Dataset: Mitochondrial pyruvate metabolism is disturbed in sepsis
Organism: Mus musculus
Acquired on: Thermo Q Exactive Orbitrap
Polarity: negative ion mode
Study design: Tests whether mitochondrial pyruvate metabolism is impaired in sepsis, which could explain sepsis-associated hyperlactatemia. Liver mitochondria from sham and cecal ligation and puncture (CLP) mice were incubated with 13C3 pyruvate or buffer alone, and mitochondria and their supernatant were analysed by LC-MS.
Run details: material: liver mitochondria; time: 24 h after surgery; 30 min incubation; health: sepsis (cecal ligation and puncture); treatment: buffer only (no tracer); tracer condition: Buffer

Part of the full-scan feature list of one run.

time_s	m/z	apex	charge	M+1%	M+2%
1579	416.021	1.6e6	-	-	-
1579	264.160	6.2e5	-	-	-
1580	547.328	8.1e5	1	38	-
1581	239.165	5.1e5	-	-	-
1581	227.176	1.4e6	-	-	-
1581	309.169	1.2e6	-	-	-
1582	236.129	4.0e6	-	-	-
1582	183.186	1.6e6	-	-	-
1582	341.214	1.2e6	-	-	-
1582	363.227	9.8e5	-	-	-
1582	250.144	1.1e6	-	-	-
1585	237.132	5.7e5	-	-	-
1586	239.128	3.9e6	-	-	-
1586	325.248	4.8e5	-	-	-
1586	191.108	1.6e6	-	-	-
1587	167.108	8.0e5	-	-	-
1587	195.139	9.1e5	-	-	-
1588	344.261	1.1e6	-	-	-
1589	311.233	1.4e6	1	20	-
1589	381.238	6.1e5	-	-	-
1589	240.196	6.0e5	-	-	-
1590	371.253	6.3e6	1	21	-
1590	343.258	6.2e6	-	-	-
1590	306.170	2.0e6	1	24	-
1590	299.233	1.8e6	-	-	-
1590	407.254	6.6e5	-	-	-
1590	254.212	5.4e5	-	-	-
1591	216.160	1.5e6	-	-	-
1591	240.132	5.6e5	-	-	-
1592	427.280	4.2e6	1	24	-
1592	370.222	1.1e6	-	-	-
1593	509.360	2.4e6	1	31	-
1593	270.189	7.7e5	-	-	-
1593	318.182	4.4e6	-	-	-
1593	253.168	8.0e5	-	-	-
1593	388.316	6.2e5	-	-	-
1593	344.233	6.0e5	-	-	-
1594	113.022	2.5e6	-	-	-
1594	413.337	1.1e6	-	-	-
1594	368.152	9.7e5	-	-	-
1594	238.181	8.0e5	-	-	-
1594	238.217	5.6e5	-	-	-
1594	412.269	5.1e5	-	-	-
1594	496.339	4.9e5	-	-	-
1594	413.264	4.6e5	-	-	-
1594	234.149	7.5e5	-	-	-
1594	313.248	7.4e5	-	-	-
1594	370.167	5.2e5	-	-	-
1595	343.230	7.4e6	-	-	-
1595	269.186	5.4e6	-	-	-
1595	439.353	9.9e5	-	-	-
1595	380.254	9.5e5	-	-	-
1595	236.165	9.1e5	-	-	-
1595	379.331	7.5e5	-	-	-
1595	414.369	5.6e5	-	-	-
1595	396.311	4.6e5	-	-	-
1595	283.210	3.8e6	-	-	-
1595	320.180	1.5e6	-	-	-
1595	256.227	8.1e5	-	-	-
1595	319.186	7.8e5	-	-	-
1595	453.369	7.7e5	-	-	-
1595	398.254	7.0e5	-	-	-
1595	316.167	6.4e5	-	-	-
1595	259.181	5.0e5	-	-	-
1596	702.517	7.5e5	-	-	-
1596	636.459	6.8e5	-	-	-
1596	435.247	6.0e5	-	-	-
1597	276.159	8.8e6	1	17	-
1597	199.145	6.5e6	1	11	-
1597	328.211	4.3e6	-	-	-
1597	263.012	2.3e6	-	-	-
1597	308.146	1.6e6	-	-	-
1597	328.222	1.2e6	-	-	-
1597	325.200	9.5e5	-	-	-
1597	393.274	6.0e5	-	-	-
1597	321.253	5.1e5	-	-	-
1597	391.259	5.0e5	-	-	-
1597	305.022	4.8e6	1	8	-
1597	169.048	2.7e6	-	-	-
1597	181.009	1.3e6	-	-	-
1597	209.004	9.9e5	-	-	-
1597	320.221	9.8e5	-	-	-
1597	251.051	7.8e5	-	-	-
1597	241.192	7.6e5	-	-	-
1597	291.006	7.1e5	-	-	-
1597	277.027	6.6e5	-	-	-
1597	183.027	4.9e5	-	-	-
1598	223.019	1.0e7	-	-	-
1598	127.001	5.0e6	-	-	-
1598	697.538	3.0e6	-	-	-
1598	316.248	1.5e6	-	-	-
1598	480.217	5.7e5	-	-	-
1598	347.232	5.5e5	-	-	-
1598	176.144	4.7e5	-	-	-
1598	575.418	1.4e6	-	-	-
1598	387.024	1.2e6	-	-	-
1598	345.014	1.0e6	-	-	-
1598	329.207	9.0e5	-	-	-
1598	319.214	5.4e5	-	-	-
1598	631.481	5.2e5	-	-	-
1599	227.165	1.3e6	-	-	-
1599	629.465	1.2e6	-	-	-
1599	300.217	2.4e6	1	20	-
1599	698.541	1.4e6	-	-	-
1599	329.214	8.1e5	-	-	-
1599	185.043	7.5e5	-	-	-
1600	373.269	1.2e6	-	-	-
1600	259.136	8.3e5	-	-	-
1600	224.023	5.8e5	-	-	-
1601	355.258	3.9e6	1	22	-
1601	208.134	2.7e6	-	-	-
1601	256.191	2.4e6	-	-	-
1601	350.270	6.1e5	-	-	-
1601	630.468	5.0e5	-	-	-
1602	356.242	7.7e5	-	-	-
1602	384.241	7.5e5	-	-	-
1602	306.206	5.0e6	-	-	-
1603	169.012	6.9e5	-	-	-
1603	128.108	2.3e6	-	-	-
1603	423.321	7.0e5	-	-	-
1603	576.422	5.5e5	-	-	-
1603	359.225	5.3e5	-	-	-
1605	266.212	4.9e6	-	-	-
1605	307.209	9.5e5	-	-	-
1605	212.165	1.3e7	1	13	-
1605	358.221	2.5e6	-	-	-
1605	409.270	1.1e6	-	-	-
1605	174.113	8.3e5	-	-	-
1606	200.165	1.9e6	-	-	-
1606	222.149	1.8e6	-	-	-
1606	394.293	5.7e5	-	-	-
1606	299.204	1.2e6	-	-	-
1606	267.215	8.7e5	-	-	-
1607	380.243	5.4e5	-	-	-
1607	312.289	1.2e7	1	23	-
1607	302.188	8.0e5	-	-	-
1607	357.209	4.9e5	-	-	-
1609	326.232	8.2e6	1	20	-
1609	99.009	1.0e6	-	-	-
1609	260.186	9.4e5	-	-	-
1609	342.299	4.2e6	1	23	-
1609	356.206	2.3e6	-	-	-
1609	213.149	1.0e6	-	-	-
1610	319.196	5.0e5	-	-	-
1610	271.202	4.9e5	-	-	-
1611	281.222	1.2e7	1	18	-
1611	224.165	6.7e6	1	15	-
1611	317.199	1.5e6	-	-	-
1612	295.238	1.4e6	-	-	-
1612	334.177	7.1e5	-	-	-
1612	379.222	6.1e5	-	-	-
1612	352.211	5.3e5	-	-	-
1612	313.212	1.9e6	1	19	-
1612	324.216	1.2e6	-	-	-
1614	290.196	1.7e6	1	18	-
1614	115.076	1.5e6	-	-	-
1614	268.191	1.2e7	1	16	-
1614	275.185	1.4e6	1	17	-
1614	357.274	1.2e6	1	24	-
1616	125.097	1.5e6	-	-	-
1616	372.238	1.5e6	-	-	-
1616	158.127	1.4e6	-	-	-
1616	293.186	1.4e6	-	-	-
1616	265.180	1.4e6	-	-	-
1617	87.044	1.4e6	-	-	-
1617	262.180	9.7e5	-	-	-
1618	367.244	6.5e5	-	-	-
1619	716.532	8.8e5	1	54	-
1619	666.470	6.0e5	-	-	-
1620	650.475	1.2e6	1	34	-
1620	652.491	5.2e5	-	-	-
1620	463.247	4.4e5	-	-	-
1620	449.262	3.9e6	1	26	-
1620	735.527	3.2e6	1	43	11
1620	369.238	1.7e6	-	-	-
1620	280.178	4.5e5	-	-	-
1621	309.217	4.1e6	-	-	-
1621	467.185	1.6e6	1	22	-
1621	757.508	9.6e5	1	43	-
1621	430.255	6.4e5	-	-	-
1621	648.459	4.6e5	-	-	-
1621	677.485	1.2e6	1	44	-
1621	368.257	1.2e6	-	-	-
1622	310.220	7.8e5	-	-	-
1622	403.236	4.6e5	-	-	-
1624	707.568	8.7e5	1	42	-
1624	481.347	4.7e5	-	-	-
1624	169.123	1.0e6	-	-	-
1624	345.193	5.1e5	-	-	-
1625	245.186	2.4e6	-	-	-
1625	375.277	1.6e6	-	-	-
1625	339.300	8.0e6	-	-	-
1625	205.123	1.4e6	-	-	-
1625	367.268	6.8e5	-	-	-
1625	377.274	5.4e5	-	-	-
1625	212.202	5.1e5	-	-	-
1626	278.175	3.6e6	1	18	-
1626	169.087	9.3e5	-	-	-
1626	285.217	6.8e5	-	-	-
1626	395.290	2.3e6	-	-	-
1626	252.196	1.4e6	-	-	-
1627	293.222	9.4e5	-	-	-
1627	386.253	7.2e5	-	-	-
1627	381.190	4.7e5	-	-	-
1628	340.303	1.6e6	-	-	-
1628	405.275	5.3e5	-	-	-
1628	349.248	5.3e6	-	-	-
1628	168.103	8.3e5	-	-	-
1629	330.183	1.0e6	-	-	-
1629	327.191	9.2e5	-	-	-
1629	415.316	6.4e5	-	-	-
1629	305.207	5.7e5	-	-	-
1629	220.134	8.7e5	-	-	-
1629	296.205	6.2e5	-	-	-
1629	396.294	6.0e5	-	-	-
1629	382.222	5.1e5	-	-	-
1629	395.327	4.6e5	-	-	-
1630	401.328	4.8e5	-	-	-
1631	408.308	2.8e6	1	24	-
1631	480.344	1.4e6	-	-	-
1631	350.251	1.2e6	-	-	-
1631	621.521	8.9e5	-	-	-
1631	436.309	7.4e5	-	-	-
1632	653.620	7.7e5	1	44	-
1632	514.284	6.2e5	-	-	-
1632	181.123	5.0e5	-	-	-
1632	334.237	5.1e6	1	21	-
1632	295.201	3.4e6	-	-	-
1632	666.615	1.0e6	1	53	-
1633	237.136	2.8e6	1	14	-
1633	414.369	1.4e6	-	-	-
1633	355.222	9.2e5	-	-	-
1633	315.227	7.6e5	-	-	-
1633	422.293	8.6e5	-	-	-
1633	607.506	5.0e5	-	-	-
1634	251.152	4.0e6	1	14	-
1634	329.243	3.1e6	1	18	-
1634	227.212	9.2e5	-	-	-
1634	316.211	8.8e5	-	-	-
1634	366.300	6.0e5	-	-	-
1634	326.295	5.3e5	-	-	-
1634	435.285	2.1e6	-	-	-
1636	299.233	2.0e6	-	-	-
1636	326.315	5.2e5	-	-	-
1636	570.485	8.9e5	1	40	-
1636	547.328	6.0e5	-	-	-
1636	436.289	5.5e5	-	-	-
1637	525.391	9.0e5	-	-	-
1637	557.490	8.4e5	1	37	-
1637	511.375	6.5e5	-	-	-
1637	278.211	4.9e5	-	-	-
1637	126.129	2.6e6	-	-	-
1637	283.202	4.8e5	-	-	-
1638	312.178	3.7e6	-	-	-
1638	501.390	6.3e5	-	-	-
1638	325.157	5.1e5	-	-	-
1638	394.181	5.1e5	-	-	-
1638	313.201	4.8e5	-	-	-
1638	394.270	1.2e6	-	-	-
1638	609.521	8.3e5	-	-	-
1638	294.217	5.1e5	-	-	-
1638	194.082	4.4e5	-	-	-
1639	252.160	1.9e6	1	16	-
1639	513.391	1.2e6	-	-	-
1639	234.149	7.5e5	-	-	-
1640	313.181	6.3e5	-	-	-
1640	270.207	7.2e6	1	16	-
1640	330.227	4.3e6	1	19	7
1640	387.248	7.6e5	-	-	-
1640	306.183	5.3e5	-	-	-
1640	340.178	5.2e5	-	-	-
1641	224.202	7.7e5	-	-	-
1641	373.261	5.6e5	-	-	-
1643	251.176	9.2e5	-	-	-
1644	337.284	1.6e6	-	-	-
1644	194.155	5.7e5	-	-	-
1644	326.163	5.6e5	-	-	-
1645	397.306	1.9e6	-	-	-
1645	362.279	9.7e5	-	-	-
1645	318.182	1.3e6	-	-	-
1645	329.207	1.2e6	-	-	-
1647	398.309	4.5e5	-	-	-
1647	277.180	5.6e6	1	18	-
1647	419.290	1.1e6	1	33	-
1647	237.116	7.9e5	-	-	-
1648	316.167	7.5e5	-	-	-
1648	509.360	7.2e5	-	-	-
1648	325.248	6.8e5	-	-	-
1649	313.248	1.2e6	-	-	-
1650	332.269	8.5e5	-	-	-
1651	395.243	4.0e6	1	24	-
1651	254.212	1.6e6	-	-	-
1651	331.237	7.1e5	-	-	-
1651	167.071	5.8e5	-	-	-
1652	215.165	1.7e6	-	-	-
1652	283.190	5.5e5	-	-	-
1653	287.222	7.2e5	-	-	-
1653	410.253	5.4e5	-	-	-
1653	455.312	4.7e5	-	-	-
1653	451.280	5.9e5	-	-	-
1654	453.369	7.4e6	1	26	-
1655	393.347	6.8e6	1	26	-
1655	381.274	6.4e6	1	23	-
1655	370.277	5.6e6	1	10	-
1655	250.144	4.0e6	1	16	-
1655	536.407	5.2e5	-	-	-
1656	297.189	6.1e5	-	-	-
1656	309.253	5.2e6	1	19	-
1656	345.229	2.8e6	1	19	30
1656	348.216	1.6e6	1	22	-
1656	393.227	9.9e5	-	-	-
1657	161.046	8.5e6	-	-	-
1657	294.206	2.0e6	1	17	-
1657	193.123	1.9e6	-	-	-
1657	321.253	9.0e5	-	-	-
1657	429.324	8.4e5	-	-	-
1657	206.155	5.9e5	-	-	-
1658	397.269	9.4e5	-	-	-
1658	373.269	5.3e5	-	-	-
1659	531.333	4.7e5	-	-	-
1660	565.423	5.7e5	-	-	-
1660	437.338	1.5e6	1	26	-
1660	316.248	1.2e6	-	-	-
1660	592.470	7.3e5	1	37	-
1661	357.310	6.9e5	-	-	-
1661	395.262	5.2e5	-	-	-
1662	256.191	4.6e5	-	-	-
1663	364.208	1.2e6	-	-	-
1663	328.312	9.2e5	-	-	-
1664	421.269	6.4e5	-	-	-
1664	394.259	1.9e6	-	-	-
1664	482.396	5.0e5	-	-	-
1664	579.511	4.6e5	-	-	-
1665	327.308	1.0e7	-	-	-
1665	312.217	9.0e6	1	19	-
1665	338.232	4.7e6	-	-	-
1665	408.308	1.3e6	-	-	-
1666	285.125	3.2e6	1	16	-
1666	252.196	3.0e6	1	16	-
1666	73.029	2.7e6	-	-	-
1666	192.139	2.1e6	-	-	-
1666	172.134	1.6e6	-	-	-
1666	272.222	1.3e6	-	-	-
1666	366.227	6.7e5	-	-	-
1666	239.165	6.4e5	-	-	-
1667	295.238	8.3e5	-	-	-
1668	277.143	8.2e5	-	-	-
1670	337.248	1.6e6	-	-	-
1671	409.342	7.5e6	1	26	-
1671	294.217	6.9e5	-	-	-
1671	532.376	4.8e5	-	-	-
1671	256.227	8.9e5	-	-	-
1671	288.217	7.3e5	-	-	-
1672	208.098	2.7e6	-	-	-
1673	255.159	5.3e5	-	-	-
1675	437.301	9.3e5	-	-	-
1675	498.354	8.4e5	-	-	-
1675	366.263	4.6e5	-	-	-
1675	294.242	1.4e6	-	-	-
1675	125.097	1.0e6	-	-	-
1675	302.232	7.9e5	-	-	-
1675	172.142	4.7e5	-	-	-
1676	445.199	9.7e5	-	-	-
1676	427.317	9.0e5	-	-	-
1676	336.216	7.8e5	-	-	-
1677	375.277	6.1e6	1	20	29
1678	308.222	2.4e6	1	20	-
1678	395.363	6.3e5	-	-	-
1678	401.279	4.6e5	-	-	-
1679	103.040	7.5e6	-	-	-
1679	171.139	4.5e6	-	-	-
1679	283.238	2.3e6	1	18	-
1679	335.269	8.9e5	1	25	-
1679	213.197	8.8e5	-	-	-
1679	382.258	8.2e5	-	-	-
1679	352.157	6.6e5	-	-	-
1680	400.325	7.8e6	1	12	-
1680	396.274	1.6e6	-	-	-
1680	343.258	3.8e6	-	-	-
1680	457.280	1.6e6	1	27	-
1680	385.221	1.6e6	1	23	-
1682	357.237	3.2e6	-	-	-
1682	323.232	2.9e6	1	20	-
1682	413.301	2.4e6	1	24	-
1682	359.253	1.2e6	-	-	-
1683	320.221	1.7e6	-	-	-
1683	313.237	8.4e5	-	-	-
1683	383.326	6.6e5	-	-	-
1683	356.261	4.7e5	-	-	-
1684	353.279	1.5e6	1	26	-
1684	285.206	1.7e6	1	15	-
1684	263.212	1.6e6	-	-	-
1684	309.206	1.5e6	-	-	-
1684	358.241	6.7e5	-	-	-
1685	339.300	3.2e6	-	-	-
1685	479.312	1.1e6	1	32	-
1686	249.149	2.0e6	1	17	-
1686	325.212	1.2e6	-	-	-
1686	339.235	9.4e5	-	-	-
1686	344.261	7.4e5	-	-	-
